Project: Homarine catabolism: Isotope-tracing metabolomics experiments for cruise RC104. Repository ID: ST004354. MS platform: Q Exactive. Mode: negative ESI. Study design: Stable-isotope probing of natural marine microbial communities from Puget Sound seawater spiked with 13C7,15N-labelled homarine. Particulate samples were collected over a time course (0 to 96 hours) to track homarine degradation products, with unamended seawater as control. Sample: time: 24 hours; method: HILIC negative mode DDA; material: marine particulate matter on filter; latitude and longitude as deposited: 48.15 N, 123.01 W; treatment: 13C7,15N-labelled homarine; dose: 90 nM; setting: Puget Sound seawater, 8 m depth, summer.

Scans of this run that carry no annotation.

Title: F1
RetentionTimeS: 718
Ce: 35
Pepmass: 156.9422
peak_mz: [90.9702, 93.0527, 156.9424, 130.0401, 74.9926]
y: [999, 84, 59, 35, 28]

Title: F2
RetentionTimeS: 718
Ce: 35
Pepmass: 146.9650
peak_mz: [61.9872, 86.0317, 87.0075, 85.0284, 105.0447, 65.0133]
y: [999, 54, 51, 43, 34, 28]

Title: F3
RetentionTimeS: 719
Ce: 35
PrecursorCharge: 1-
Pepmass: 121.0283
peak_mz: [121.0284, 94.9918, 65.9973, 93.0333, 65.0133, 84.0972, 116.1583]
y: [999, 175, 160, 133, 97, 54, 51]

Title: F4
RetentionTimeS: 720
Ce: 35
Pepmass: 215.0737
peak_mz: [215.0737, 148.9610, 66.9649, 149.1156, 65.9570, 147.0999, 174.9404, 144.0000, 144.0081, 192.9512, 93.0528, 142.9963, 138.0386, 92.0494, 74.9926, 159.0107, 188.9542, 139.0418, 171.0192, 158.0076, 172.0034, 90.9702, 156.9420, 149.9616, 136.0228, 78.9579, 64.9692, 151.1224, 202.2128]
y: [999, 243, 216, 117, 108, 79, 63, 42, 41, 39, 33, 32, 28, 27, 22, 22, 22, 21, 18, 14, 9, 8, 7, 7, 7, 6, 6, 5, 5]

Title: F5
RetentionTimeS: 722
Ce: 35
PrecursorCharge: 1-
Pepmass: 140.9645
peak_mz: [74.9927, 63.9613, 140.9646]
y: [999, 71, 23]

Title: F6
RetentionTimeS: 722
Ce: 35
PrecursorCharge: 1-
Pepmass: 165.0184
peak_mz: [121.0284, 90.9701, 165.0187, 149.0086, 82.0398, 79.9562]
y: [999, 356, 133, 49, 32, 23]

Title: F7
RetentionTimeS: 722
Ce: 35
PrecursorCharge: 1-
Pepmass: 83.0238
peak_mz: [83.0239, 65.0134, 81.0333, 56.0004, 66.0749, 58.9247]
y: [999, 10, 10, 8, 8, 7]

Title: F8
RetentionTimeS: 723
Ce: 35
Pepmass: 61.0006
peak_mz: [60.9919]
y: [999]

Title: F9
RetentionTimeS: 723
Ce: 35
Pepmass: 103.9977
peak_mz: [60.0079, 70.8137, 74.0234, 53.1679, 65.6606, 72.7894]
y: [999, 204, 174, 172, 169, 169]

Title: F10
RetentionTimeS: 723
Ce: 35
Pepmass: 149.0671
peak_mz: [74.9926, 106.0398, 75.9933, 107.0240, 91.9072, 65.9973, 121.0284, 72.9430]
y: [999, 75, 47, 32, 30, 29, 26, 23]

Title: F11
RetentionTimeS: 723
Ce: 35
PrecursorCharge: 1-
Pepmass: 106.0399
peak_mz: [106.0399, 65.0133, 64.0181, 59.9953, 103.9191, 79.0290, 87.9240]
y: [999, 175, 112, 21, 7, 6, 5]

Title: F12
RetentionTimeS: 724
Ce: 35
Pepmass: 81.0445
peak_mz: [81.0446, 65.0133, 64.0180]
y: [999, 162, 37]

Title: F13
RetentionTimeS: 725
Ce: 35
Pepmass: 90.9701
peak_mz: [90.9702, 74.9896, 50.0024]
y: [999, 93, 54]

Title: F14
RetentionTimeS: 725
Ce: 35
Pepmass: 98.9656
peak_mz: [60.9919, 63.9111, 72.8988]
y: [999, 867, 858]

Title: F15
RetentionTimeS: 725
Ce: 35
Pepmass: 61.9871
peak_mz: [61.9872, 61.9951]
y: [999, 158]

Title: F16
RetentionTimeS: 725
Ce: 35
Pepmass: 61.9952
peak_mz: [61.9872, 61.9951]
y: [999, 159]

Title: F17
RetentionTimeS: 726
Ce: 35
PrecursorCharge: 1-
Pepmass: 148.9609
peak_mz: [148.9610, 74.9926, 106.0399, 90.9323, 72.9646, 140.1100]
y: [999, 584, 36, 17, 16, 14]

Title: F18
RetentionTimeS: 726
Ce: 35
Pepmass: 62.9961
peak_mz: [62.9962, 60.9919]
y: [999, 5]

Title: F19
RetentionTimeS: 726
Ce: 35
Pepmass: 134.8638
peak_mz: [134.8644, 75.0076, 107.0490]
y: [999, 14, 6]

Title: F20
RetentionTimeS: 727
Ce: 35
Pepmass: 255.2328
peak_mz: [255.2330, 148.9609, 214.9335, 188.9539, 174.9403, 71.0126, 241.9121]
y: [999, 26, 13, 7, 7, 6, 5]

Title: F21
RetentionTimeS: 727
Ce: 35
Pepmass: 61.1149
peak_mz: [60.9919]
y: [999]

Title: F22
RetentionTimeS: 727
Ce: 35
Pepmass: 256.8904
peak_mz: [256.8905, 190.9182, 230.9109, 214.2504, 164.9387, 208.9290, 234.9085, 248.9216, 90.9701, 74.9925, 204.9319, 148.9608]
y: [999, 683, 356, 125, 123, 117, 76, 41, 40, 23, 15, 14]

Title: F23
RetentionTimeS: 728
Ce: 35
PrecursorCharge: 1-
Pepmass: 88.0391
peak_mz: [88.0392, 66.5021, 66.6667, 55.3712, 69.6258, 54.6258, 69.4362]
y: [999, 77, 75, 72, 68, 67, 65]

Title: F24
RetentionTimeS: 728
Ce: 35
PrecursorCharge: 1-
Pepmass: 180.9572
peak_mz: [74.9926, 140.9646, 158.9754, 93.0334, 137.0234, 61.9872, 80.9157, 180.9570]
y: [999, 435, 150, 78, 51, 41, 36, 26]

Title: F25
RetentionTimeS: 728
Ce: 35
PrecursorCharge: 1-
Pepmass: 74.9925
peak_mz: [74.9926, 59.9661, 72.9919]
y: [999, 19, 7]

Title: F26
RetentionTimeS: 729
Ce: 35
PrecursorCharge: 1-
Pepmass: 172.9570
peak_mz: [154.9465, 90.9702, 172.9572, 132.9834, 129.0547, 74.9926, 132.0558, 91.0289, 146.0352, 94.9793, 111.0440]
y: [999, 405, 395, 92, 66, 55, 39, 26, 22, 21, 20]

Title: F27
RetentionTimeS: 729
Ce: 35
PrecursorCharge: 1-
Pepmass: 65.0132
peak_mz: [65.0133, 64.0054, 64.9691]
y: [999, 25, 11]

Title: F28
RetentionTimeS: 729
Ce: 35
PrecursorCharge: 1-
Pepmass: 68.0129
peak_mz: [68.0130, 50.0024, 65.9974, 53.3221, 64.0952, 63.8788, 64.5046, 61.4748]
y: [999, 412, 33, 11, 11, 10, 10, 10]

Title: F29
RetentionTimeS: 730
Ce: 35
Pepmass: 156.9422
peak_mz: [90.9702, 93.0528, 156.9425, 130.0401, 74.9926]
y: [999, 89, 62, 29, 24]

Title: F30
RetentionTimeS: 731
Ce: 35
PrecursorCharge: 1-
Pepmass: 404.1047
peak_mz: [61.9872]
y: [999]
